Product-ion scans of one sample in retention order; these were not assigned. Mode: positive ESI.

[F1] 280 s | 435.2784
 Peak m/z abundance
 113.0601       148
 165.1208        99
 210.1479        96
 229.1418        88
 244.1108        99
 247.1226        94
 276.1541        91
 277.0716        99
 277.1379        86
 337.1634        99
 345.2673       109
 417.2725       135
 433.2606       120
 435.2758       999

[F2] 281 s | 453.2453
 Peak m/z abundance
 196.1312       339
 203.1827       385
 207.1333       312
 225.1111       339
 237.1510       321
 245.1371       431
 263.1559       321
 299.2301       339
 344.1839       348
 402.3090       321
 415.3347       321
 423.7251       385
 451.2661       385
 453.2441       999

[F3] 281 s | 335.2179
 Peak m/z abundance
  96.0772       275
 139.0670       248
 174.0911       257
 176.0753       238
 189.0975       293
 211.0785       266
 240.1320       321
 247.2134       248
 277.1810       238
 279.2005       275
 298.1563       312
 302.0927       321
 333.1937       293
 335.2164       999

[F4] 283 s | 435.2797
 Peak m/z abundance
 109.0283       110
 125.0614        86
 139.0516       196
 140.0576        95
 192.0917        98
 220.1728        89
 243.1878       101
 255.0972        92
 259.1495       104
 265.1240       101
 415.2274        95
 416.2393       127
 433.2594       246
 435.2823       999

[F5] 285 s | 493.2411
 Peak m/z abundance
  99.0454       128
 109.1010       236
 125.0947       156
 139.0764       128
 149.0909       136
 187.0874       144
 212.0750       140
 249.1146       156
 265.1530       128
 329.2173       144
 421.2625       140
 485.7374       136
 491.2518       176
 493.2421       999

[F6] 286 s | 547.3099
 Peak m/z abundance
 189.1153       431
 199.0950       520
 213.1141       377
 227.1247       999
 245.1355       801
 267.1573       323
 268.1021       287
 369.2256       395
 387.2005       365
 387.2373       341
 511.2837       335
 529.3044       539
 530.3036       407
 547.3126       365

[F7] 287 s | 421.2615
 Peak m/z abundance
 107.0883       134
 163.0517       137
 165.0950       120
 167.1061       123
 180.1066       106
 227.0601       109
 230.1071       148
 289.1197       113
 331.7219       127
 333.2151       116
 377.2663       116
 402.2534       113
 419.2281       183
 421.2588       999

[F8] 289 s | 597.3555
 Peak m/z abundance
  95.0855       211
 159.0062       218
 253.1447       230
 269.0751       218
 270.0985       218
 295.1928       307
 307.1431       211
 310.1345       224
 352.2032       243
 353.2280       365
 594.3400       230
 595.3269       371
 595.3480       295
 597.3585       999

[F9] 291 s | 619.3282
 Peak m/z abundance
  93.0698       464
 105.0989       493
 163.1183       478
 189.1261       507
 307.1852       493
 316.2918       521
 361.1622       478
 397.2486       535
 398.2177       478
 426.2792       478
 555.3198       563
 571.0524       619
 617.3658       844
 619.3270       999

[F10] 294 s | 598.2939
 Peak m/z abundance
 167.0379       710
 210.1854       653
 215.0930       653
 217.1336       634
 274.1457       941
 320.1602       999
 379.2383       691
 382.1876       615
 408.2143       615
 409.1820       826
 426.1841       691
 511.3203       691
 595.3239       749
 596.3309       999

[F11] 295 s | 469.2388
 Peak m/z abundance
 102.0668       209
 125.0947       265
 139.0788       254
 160.1105       243
 197.0471       186
 204.0409       203
 277.0219       209
 297.1703       203
 308.1455       192
 311.2120       198
 344.1951       203
 365.2076       203
 467.2667       604
 469.2406       999

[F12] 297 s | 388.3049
 Peak m/z abundance
  85.0305       181
 145.0458        96
 174.1411        72
 183.1101        88
 191.1777        83
 245.1575        88
 251.2030        77
 261.0475        83
 283.1756        80
 296.1242        75
 311.2262        75
 341.2017        77
 386.2138        77
 388.3045       999

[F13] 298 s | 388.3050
 Peak m/z abundance
  85.0414       106
 107.0906        91
 144.1024        97
 156.0469       118
 173.0444        91
 204.1178        94
 230.2497       109
 237.1266        94
 261.2246        94
 285.2729       118
 301.1729       106
 329.2319       109
 369.1229       100
 388.3055       999

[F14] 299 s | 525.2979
 Peak m/z abundance
  83.0423       181
 123.1225       181
 127.0715       176
 131.0929       176
 159.0515       206
 159.1172       186
 197.1115       176
 199.1466       201
 209.1360       191
 218.0503       176
 269.1013       186
 424.2011       206
 509.2738       196
 525.2975       999

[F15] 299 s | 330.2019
 Peak m/z abundance
  95.0494       125
 113.0976       130
 123.0827       193
 129.0524       188
 139.0272       130
 179.1142       130
 195.1036       150
 265.8184       140
 275.1954       159
 300.2751       183
 306.1563       150
 312.2881       135
 328.1487       164
 330.2039       999

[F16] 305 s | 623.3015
 Peak m/z abundance
 209.0770       127
 227.1210        64
 234.1367        54
 399.1595        62
 415.2412        49
 435.1986       101
 437.2184        80
 451.2252        54
 606.4231        45
 620.3911        50
 621.2506        70
 621.3186       149
 621.3969        80
 623.3033       999

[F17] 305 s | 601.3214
 Peak m/z abundance
 125.0941       195
 169.0880       218
 171.1002       240
 189.1118       475
 227.1293       413
 245.1390       209
 291.2063       195
 379.1995       173
 397.2184       541
 413.2148       657
 565.3090       186
 583.3121       999
 584.3085       684
 599.3365       298

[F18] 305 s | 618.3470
 Peak m/z abundance
 166.0741       245
 171.1061       331
 174.0910       271
 227.1270       999
 331.2328       265
 397.2214       318
 413.2159       741
 415.2412       324
 565.3053       284
 583.3169       820
 584.3196       344
 601.3146       655
 602.3145       311
 615.3373       331

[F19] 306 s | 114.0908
 Peak m/z abundance
 114.0906       999

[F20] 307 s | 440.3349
 Peak m/z abundance
  95.0863       199
  99.0831       199
 163.1538       199
 168.1440       192
 187.0847       199
 195.1063       192
 201.1158       199
 224.1382       199
 303.1599       261
 311.1840       192
 324.2088       310
 383.3177       217
 398.2094       192
 440.3373       999

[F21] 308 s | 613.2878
 Peak m/z abundance
 165.0928       169
 201.1300       195
 227.0587       308
 237.0744       217
 263.0753       165
 267.0893       239
 329.2354       182
 337.2001       265
 387.1740       252
 425.1808       517
 453.1831       161
 561.3812       169
 611.3573       174
 613.2939       999

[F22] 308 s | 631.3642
 Peak m/z abundance
 187.1119       265
 227.1283       999
 245.1369       312
 246.1438       390
 256.2052       273
 317.0707       585
 443.2654       281
 613.3615       320
 614.2906       367
 614.3615       304
 615.3696       328
 624.3561       312
 629.2726       570
 629.3356       297

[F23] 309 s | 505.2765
 Peak m/z abundance
  95.0882       282
 107.0556       290
 119.0880       367
 153.0932       273
 173.1335       282
 225.1801       282
 231.0452       290
 261.2343       290
 269.0948       316
 273.1807       359
 317.1750       879
 377.7162       401
 397.1850       282
 505.2776       999

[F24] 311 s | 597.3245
 Peak m/z abundance
 104.1049       283
 143.0977       261
 226.1973       276
 251.1683       298
 369.8885       261
 405.1744       261
 429.2611       276
 437.1953       485
 451.3019       276
 486.8136       276
 579.3423       283
 595.3162       999
 595.3475       619
 597.3327       544

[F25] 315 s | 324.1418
 Peak m/z abundance
  93.0717       546
 107.0474       360
 133.0606       360
 151.0800       523
 161.0574       534
 176.0847       999
 185.0971       581
 188.0968       372
 203.0609       395
 209.0382       395
 259.1717       372
 260.1797       383
 265.0853       360
 308.2133       383

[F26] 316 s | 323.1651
 Peak m/z abundance
  93.0697       187
 107.0494       200
 108.0511       158
 175.0737       179
 176.0850       341
 177.0914       337
 185.0962       229
 209.1274       208
 224.0817       142
 259.1729       320
 282.1267       166
 305.1745       166
 307.1887       146
 323.1641       999

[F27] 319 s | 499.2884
 Peak m/z abundance
  99.0455       157
 111.0443       204
 187.1503       167
 209.1333       167
 235.0369       167
 388.2191       188
 410.1445       162
 445.2769       167
 451.4799       157
 453.2442       999
 463.3014       256
 481.2584       167
 481.3021       167
 499.2864       539

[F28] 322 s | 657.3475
 Peak m/z abundance
 113.0596       174
 221.1523       161
 225.1087       209
 227.1306       326
 338.1079       999
 339.1086       617
 340.1129       525
 347.1353       178
 381.1537       169
 397.2134       169
 415.2285       169
 419.3430       161
 508.7849       169
 640.3422       169

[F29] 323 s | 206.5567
 Peak m/z abundance
 105.0340       999
 106.0405        96
 160.9979       182
 179.0032       139
 183.9842       107
 189.1167       171
 195.0479       155
 197.0136       289
 200.9803       160
 204.0493       219
 204.9693       102

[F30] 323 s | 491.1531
 Peak m/z abundance
 105.0333       131
 149.0597       121
 267.0544        47
 334.0967       999
 335.0988       125
 371.0802        42
 389.0889        53
 475.1070        66

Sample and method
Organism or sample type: Homo sapiens
Instrument: maXis
Sample: clinical group: healthy; time: Week 9; material: skin swab, armpit; method: reverse phase C18, positive ESI, Maxis Impact II
Data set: Lululemon clothes study
Accession: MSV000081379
